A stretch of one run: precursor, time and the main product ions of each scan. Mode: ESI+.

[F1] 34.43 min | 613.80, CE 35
strong (>30%): 433.250 595.185 596.182
medium (5-30%): 272.307 361.401 371.307 424.028 434.341 450.543 451.541 478.870 498.320 523.297 531.374 532.661 559.221 570.531 577.314 578.251 586.347 590.539 602.209

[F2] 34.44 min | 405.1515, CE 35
strong (>30%): 385.076 387.085
medium (5-30%): 195.093 239.950 243.044 277.175 285.193 298.697 327.306 353.171 357.363 358.301 360.143 369.088 386.166 396.478
weak (<5%): 236.150 253.011 296.116 314.787 339.116 354.293

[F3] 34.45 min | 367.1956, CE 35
strong (>30%): 188.033 332.321 350.185
medium (5-30%): 145.086 187.015 202.090 204.809 205.997 230.195 247.139 248.174 253.105 255.204 271.195 277.125 297.143 322.201 333.148 338.182 338.904 351.318 358.934

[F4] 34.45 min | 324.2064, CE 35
strong (>30%): 268.232
medium (5-30%): 306.197
weak (<5%): 212.049

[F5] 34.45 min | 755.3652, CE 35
strong (>30%): 655.936 721.978 736.568 737.344
medium (5-30%): 343.031 397.030 421.137 455.342 559.162 574.723 575.429 640.347 647.673 652.234 664.956 667.723 674.287 683.133 693.034 728.375 738.617 744.880

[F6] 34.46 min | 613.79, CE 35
strong (>30%): 595.229 596.424
medium (5-30%): 253.129 294.968 390.149 418.181 421.046 431.279 432.973 446.267 451.663 452.311 466.143 507.396 525.311 551.519 559.422 577.146 578.466 593.437 600.263 603.584

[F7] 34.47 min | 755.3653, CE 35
strong (>30%): 389.288 593.399 737.227 738.912
medium (5-30%): 240.972 332.309 392.117 421.072 431.127 439.234 574.282 575.346 604.164 623.108 635.210 665.254 688.764 699.331 701.310 707.378 727.867 742.730

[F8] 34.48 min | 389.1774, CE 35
strong (>30%): 227.078 228.149
medium (5-30%): 299.186 300.171 329.207 330.048 372.240
weak (<5%): 264.271 270.203 355.102 360.193 371.277 381.255

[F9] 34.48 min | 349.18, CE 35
strong (>30%): 331.152
weak (<5%): 229.221 331.938

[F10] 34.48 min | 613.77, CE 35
strong (>30%): 433.234 480.255 569.283 570.348 595.120 596.047
medium (5-30%): 258.230 402.245 421.184 451.171 524.445 533.249 559.133 565.323 575.966 578.126 586.834

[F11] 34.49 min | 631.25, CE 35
strong (>30%): 389.337 577.085 612.519 613.413
medium (5-30%): 265.241 416.458 421.358 469.483 470.438 501.575 505.347 516.489 546.360 565.368 566.873 585.465 594.806 604.079 607.054 614.277 621.995 622.809

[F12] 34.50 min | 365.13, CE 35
strong (>30%): 247.083 347.133
medium (5-30%): 229.142 292.132 329.184
weak (<5%): 274.026

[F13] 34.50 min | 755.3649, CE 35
strong (>30%): 389.363 421.178 663.215 711.438 726.951 737.352
medium (5-30%): 241.117 259.143 422.837 566.605 587.052 593.276 618.000 636.550 642.874 665.401 685.168 688.960 695.157 701.509 725.341 728.479

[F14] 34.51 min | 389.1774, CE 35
strong (>30%): 227.073 228.226
medium (5-30%): 299.199 300.202 372.259
weak (<5%): 329.270 371.235

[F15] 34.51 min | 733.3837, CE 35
strong (>30%): 715.303
medium (5-30%): 304.134 329.339 367.055 372.023 491.256 493.327 553.331 571.356 608.589 618.134 646.211 648.970 667.289 679.465 706.525 708.717
weak (<5%): 523.639 530.415 543.393 669.636 704.938

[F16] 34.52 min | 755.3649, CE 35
strong (>30%): 389.357 414.369 421.319 588.451 595.097 653.722 666.017 710.762 713.594 714.273 720.375 738.535
medium (5-30%): 259.236 390.297 422.129 541.135 606.222 626.545 689.294 703.427

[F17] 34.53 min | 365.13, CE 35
strong (>30%): 247.029 347.118
medium (5-30%): 229.102 292.161 329.136
weak (<5%): 330.260

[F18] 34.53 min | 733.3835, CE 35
strong (>30%): 421.242 552.457 571.135 586.299 697.702 707.525 714.486 715.462
medium (5-30%): 289.012 379.053 391.315 545.152 553.222 624.953 643.401 644.427 649.127 690.973 697.012

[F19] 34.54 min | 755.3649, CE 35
strong (>30%): 422.209 594.480 738.351 742.218
medium (5-30%): 312.360 346.247 348.181 389.158 390.301 405.004 529.391 540.127 593.468 636.527 658.176 699.710 703.559 717.604 720.085 733.298 739.283 744.100

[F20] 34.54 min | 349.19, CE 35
strong (>30%): 331.187
medium (5-30%): 169.037 187.104
weak (<5%): 332.144

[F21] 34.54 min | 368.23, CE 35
strong (>30%): 186.903 188.020 204.953 206.001 332.393 350.146
medium (5-30%): 152.934 165.093 202.243 204.218 248.053 260.838 287.269 322.284 333.172 358.886
weak (<5%): 151.966 158.113 229.919 249.820 324.134 325.240

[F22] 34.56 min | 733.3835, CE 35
strong (>30%): 618.288 697.430 715.278
medium (5-30%): 442.280 494.774 501.223 547.178 552.496 553.654 571.153 589.152 590.220 628.277 651.910 661.204 687.254 688.295 695.904 698.833 705.462 706.879 721.161

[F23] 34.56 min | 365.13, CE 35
strong (>30%): 247.130 347.130
medium (5-30%): 229.150 329.210
weak (<5%): 274.169 292.180 330.195

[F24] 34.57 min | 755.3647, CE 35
strong (>30%): 389.235 421.197 546.474 630.397 738.346
medium (5-30%): 261.191 414.110 421.987 496.376 539.241 552.653 576.490 612.483 665.690 666.459 684.442 690.503 702.523 712.513 720.354 729.449 739.402

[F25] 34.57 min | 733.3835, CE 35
strong (>30%): 420.169 554.464 661.593 679.598 698.003 707.034 712.760 716.190
medium (5-30%): 532.170 551.217 571.452 572.367 622.492 635.022 643.821 652.758 660.509 667.699 680.446 702.572 717.563 722.898

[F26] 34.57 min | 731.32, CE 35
strong (>30%): 666.708 712.479 713.315
medium (5-30%): 329.388 364.911 390.303 463.348 515.078 544.989 550.766 560.485 569.566 602.467 635.222 637.261 641.043 671.546 677.766 695.407 703.430 706.072 719.416

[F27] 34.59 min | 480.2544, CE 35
strong (>30%): 396.339 462.269
medium (5-30%): 426.273 444.238
weak (<5%): 408.210

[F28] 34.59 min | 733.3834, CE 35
strong (>30%): 715.192 716.130
medium (5-30%): 366.954 420.333 515.398 517.908 536.658 553.349 572.508 582.783 630.201 644.134 646.199 674.429 675.661 680.399 689.653 697.951 698.781 704.438 707.029 717.342

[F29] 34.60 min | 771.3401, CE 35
strong (>30%): 421.187 609.057 681.428 735.187 744.349 753.131 760.338
medium (5-30%): 223.125 405.059 420.409 446.425 472.014 510.288 519.080 644.891 658.203 662.812 711.363 717.439 737.153 743.153 761.149

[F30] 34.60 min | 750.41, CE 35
strong (>30%): 732.062
medium (5-30%): 384.215 477.294 566.619 570.361 588.092 666.356 669.717 688.478 693.462 696.335 714.334 723.286
weak (<5%): 733.613

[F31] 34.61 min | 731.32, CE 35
strong (>30%): 303.275 347.229 547.649 592.977 616.527 640.989 687.367 706.594 712.601 713.385
medium (5-30%): 230.015 285.012 300.312 391.130 489.336 651.155 671.374

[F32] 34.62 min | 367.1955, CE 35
strong (>30%): 187.043 204.879
medium (5-30%): 348.244 349.202
weak (<5%): 151.042 156.983 168.989 248.112

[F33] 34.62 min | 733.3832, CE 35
strong (>30%): 679.348 715.412 716.539
medium (5-30%): 297.944 330.110 419.326 446.429 530.483 548.559 553.792 559.860 572.385 606.331 618.269 643.329 646.412 680.327 689.638 691.323 701.490 719.833 721.518

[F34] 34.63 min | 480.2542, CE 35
strong (>30%): 396.224 462.195
medium (5-30%): 426.330 444.257

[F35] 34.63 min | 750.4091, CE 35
strong (>30%): 732.352
medium (5-30%): 327.202 408.299 421.312 422.422 431.150 459.259 584.637 585.382 586.887 588.361 599.077 617.525 624.339 647.608 666.444 699.955 707.818 714.326 736.817 738.564
weak (<5%): 545.366

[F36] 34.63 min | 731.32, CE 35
strong (>30%): 334.236 365.197 503.775 547.892 611.522 641.133 690.008 711.056 712.668 713.405
medium (5-30%): 326.288 328.392 406.204 419.940 421.350 569.029 579.648 599.375 677.159 695.457
weak (<5%): 673.160

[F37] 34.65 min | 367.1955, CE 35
strong (>30%): 187.076 204.856
medium (5-30%): 157.044 169.062 349.284
weak (<5%): 151.094 247.098

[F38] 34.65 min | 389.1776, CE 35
strong (>30%): 227.113
medium (5-30%): 228.210 299.199
weak (<5%): 371.289

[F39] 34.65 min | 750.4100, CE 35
strong (>30%): 732.167 739.586
medium (5-30%): 311.378 320.200 401.175 422.812 538.317 568.299 581.449 585.145 588.648 625.841 660.103 673.752 696.273 714.330 715.136 717.795 733.097 735.534 736.658 737.641

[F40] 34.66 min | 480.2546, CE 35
strong (>30%): 396.241 462.258
medium (5-30%): 426.222 444.211
weak (<5%): 318.119 408.261

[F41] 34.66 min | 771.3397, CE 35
strong (>30%): 259.201 421.226 665.388 681.056 753.166
medium (5-30%): 405.109 420.002 429.250 512.103 562.445 571.551 591.447 628.219 691.299 709.237 729.442 735.462 743.539 744.526 754.083 754.728 758.722

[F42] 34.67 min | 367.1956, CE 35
strong (>30%): 187.005 204.925
medium (5-30%): 150.993 204.236 348.180 349.127
weak (<5%): 157.008 168.979

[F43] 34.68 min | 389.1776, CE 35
strong (>30%): 227.148
weak (<5%): 228.162 299.241 371.118

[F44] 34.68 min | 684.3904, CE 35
strong (>30%): 318.261 666.287
medium (5-30%): 201.206 205.096 390.893 442.212 486.203 508.818 522.099 563.276 615.375 630.342 641.652 648.344 674.986
weak (<5%): 360.257 438.214 600.179 611.827 649.310 655.978 657.105

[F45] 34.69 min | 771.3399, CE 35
strong (>30%): 259.052 421.201 656.073 711.774 741.403 753.197 754.655
medium (5-30%): 267.261 375.046 519.496 564.288 591.338 609.359 610.341 623.115 650.995 657.555 725.273 727.225 729.501 738.928 743.156

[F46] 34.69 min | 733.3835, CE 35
strong (>30%): 357.976 659.703 676.399 698.986 705.795
medium (5-30%): 351.203 365.383 532.647 573.272 717.282

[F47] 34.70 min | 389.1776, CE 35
strong (>30%): 227.068
medium (5-30%): 228.164
weak (<5%): 299.236 371.219

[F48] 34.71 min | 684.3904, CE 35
strong (>30%): 318.166 666.355
medium (5-30%): 442.230 600.420 612.372 630.424 648.240 648.952 662.298
weak (<5%): 200.975 438.430 522.470 665.367 667.241

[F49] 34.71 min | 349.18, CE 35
strong (>30%): 186.988 331.205
medium (5-30%): 150.944 168.946 313.238 332.266
weak (<5%): 229.112 276.169

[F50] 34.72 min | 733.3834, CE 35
strong (>30%): 365.264 543.480 552.230 555.054 653.860 674.222 681.449 699.786 717.344 718.389
medium (5-30%): 257.067 299.890 542.062 573.379 664.955 671.225

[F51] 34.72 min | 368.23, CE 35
strong (>30%): 188.049 204.789 205.937 332.413 350.247
medium (5-30%): 151.937 187.173 229.292 250.228 272.071 308.280 319.902 322.356 323.077 324.067 330.347 333.152 340.064 351.217
weak (<5%): 198.118 315.289 321.346

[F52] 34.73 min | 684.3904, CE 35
strong (>30%): 318.324 666.320
medium (5-30%): 300.203 438.099 441.056 481.905 488.410 503.916 522.177 536.272 630.424 664.255 671.421
weak (<5%): 215.195 442.469 647.920 649.111

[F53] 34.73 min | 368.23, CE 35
strong (>30%): 187.065 188.018 204.945 205.945 332.762 350.231
medium (5-30%): 110.865 151.098 152.934 249.800 302.234 314.351 331.979
weak (<5%): 148.137 152.175 224.231 274.266 315.055 359.729

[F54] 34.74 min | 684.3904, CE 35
strong (>30%): 318.345 319.085 667.211
medium (5-30%): 201.014 272.968 439.464 443.168 487.467 504.940 509.836 521.356 534.082 595.098 596.162 623.261 631.364 647.365 649.264 651.051 652.729 668.072 672.351

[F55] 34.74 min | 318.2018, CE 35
strong (>30%): 201.115
medium (5-30%): 173.128 205.135 300.204
weak (<5%): 273.212 282.067

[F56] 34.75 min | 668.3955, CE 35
strong (>30%): 318.259 498.333 506.363 649.934 650.565
medium (5-30%): 302.148 421.171 507.723 523.612 562.328 591.471 602.710 614.400 616.239 632.482
weak (<5%): 344.300

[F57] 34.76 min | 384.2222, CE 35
strong (>30%): 366.235 366.975
medium (5-30%): 271.038 293.813 306.975 311.242 312.984 316.115 327.143 330.776 336.309 338.364 348.786 374.676 375.839
weak (<5%): 211.968 260.150

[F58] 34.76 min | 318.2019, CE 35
strong (>30%): 200.994
medium (5-30%): 173.120 205.093 300.156

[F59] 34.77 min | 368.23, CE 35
strong (>30%): 188.015 204.855 205.893 332.405 350.129
medium (5-30%): 187.063 203.177 247.883 249.135 290.258 295.017 312.089 322.125 325.309 327.258 338.779 351.117
weak (<5%): 150.957 230.165 250.095 333.215 359.196

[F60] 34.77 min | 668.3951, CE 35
strong (>30%): 302.169 318.282 650.204
medium (5-30%): 236.284 421.003 506.168 507.563 568.736 578.542 593.401 596.411 608.388 614.933 622.586 631.629 632.443 633.329 639.107 640.609 647.194 651.456 659.182

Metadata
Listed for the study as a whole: food metagenome, blank sample
Instrument: LTQ-FT (Thermo Fisher Scientific)
Run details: organism: food metagenome; food: Honey
Project: Untargeted metabolome analysis of foods using LC-MS (1)
Repository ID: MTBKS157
